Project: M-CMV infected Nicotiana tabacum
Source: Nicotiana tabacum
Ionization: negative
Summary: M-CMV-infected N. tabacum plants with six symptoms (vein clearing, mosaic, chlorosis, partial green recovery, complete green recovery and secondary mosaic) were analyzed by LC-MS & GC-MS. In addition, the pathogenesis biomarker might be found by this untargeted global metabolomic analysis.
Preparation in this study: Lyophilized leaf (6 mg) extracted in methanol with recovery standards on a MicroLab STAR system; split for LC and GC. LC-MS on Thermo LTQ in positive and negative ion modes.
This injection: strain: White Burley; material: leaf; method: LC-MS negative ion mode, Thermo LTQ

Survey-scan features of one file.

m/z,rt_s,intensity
303.1,37,4.3e3
518.3,37,3.4e3
394.0,37,3.3e3
380.1,37,3.1e3
278.2,37,3.0e3
318.0,37,2.8e3
342.1,37,2.0e3
291.0,38,5.2e3
330.9,38,4.2e3
382.2,38,3.7e3
205.1,38,3.6e3
442.9,38,3.5e3
877.7,38,3.0e3
379.1,38,3.0e3
424.8,38,2.9e3
460.9,38,2.9e3
754.5,38,2.9e3
976.7,38,2.8e3
481.0,38,2.8e3
322.9,38,2.8e3
377.0,38,2.8e3
258.0,38,2.7e3
830.8,38,2.6e3
792.7,38,2.3e3
678.8,38,2.3e3
183.1,38,2.3e3
854.4,38,2.1e3
559.0,38,2.1e3
476.9,38,2.1e3
696.9,38,2.1e3
542.7,38,2.0e3
651.0,38,1.6e3
560.0,38,1.5e3
438.6,38,5.4e3
238.9,38,4.3e3
130.3,38,3.9e3
339.9,38,3.3e3
374.9,38,3.3e3
312.9,38,3.0e3
586.8,38,2.6e3
810.9,38,2.5e3
653.8,38,2.5e3
713.8,38,2.5e3
698.8,38,2.3e3
827.8,38,2.2e3
660.6,38,2.2e3
432.0,38,2.2e3
562.9,38,2.2e3
817.6,38,2.2e3
896.6,38,2.1e3
477.9,38,2.1e3
735.8,38,2.1e3
699.7,38,2.0e3
834.5,38,2.0e3
294.0,38,1.9e3
537.9,38,1.7e3
849.7,38,1.7e3
815.6,38,1.7e3
632.7,38,1.7e3
472.9,38,1.7e3
893.7,38,1.7e3
616.9,38,1.7e3
573.9,38,1.4e3
538.5,39,4.5e3
436.6,39,4.4e3
338.9,39,4.3e3
741.8,39,4.1e3
605.9,39,4.1e3
576.6,39,3.6e3
298.9,39,3.5e3
739.6,39,3.5e3
539.8,39,3.4e3
709.6,39,3.2e3
674.9,39,3.1e3
726.7,39,3.1e3
776.9,39,3.1e3
779.0,39,3.1e3
924.4,39,2.9e3
791.5,39,2.8e3
885.6,39,2.7e3
578.9,39,2.6e3
910.5,39,2.6e3
851.9,39,2.4e3
636.8,39,2.4e3
906.6,39,2.4e3
766.7,39,2.3e3
717.5,39,2.3e3
821.7,39,2.3e3
889.7,39,2.3e3
506.9,39,2.2e3
748.9,39,2.2e3
612.9,39,2.1e3
744.6,39,2.1e3
736.8,39,2.0e3
645.7,39,2.0e3
819.3,39,1.9e3
666.0,39,1.9e3
921.8,39,1.9e3
544.8,39,1.9e3
749.9,39,1.8e3
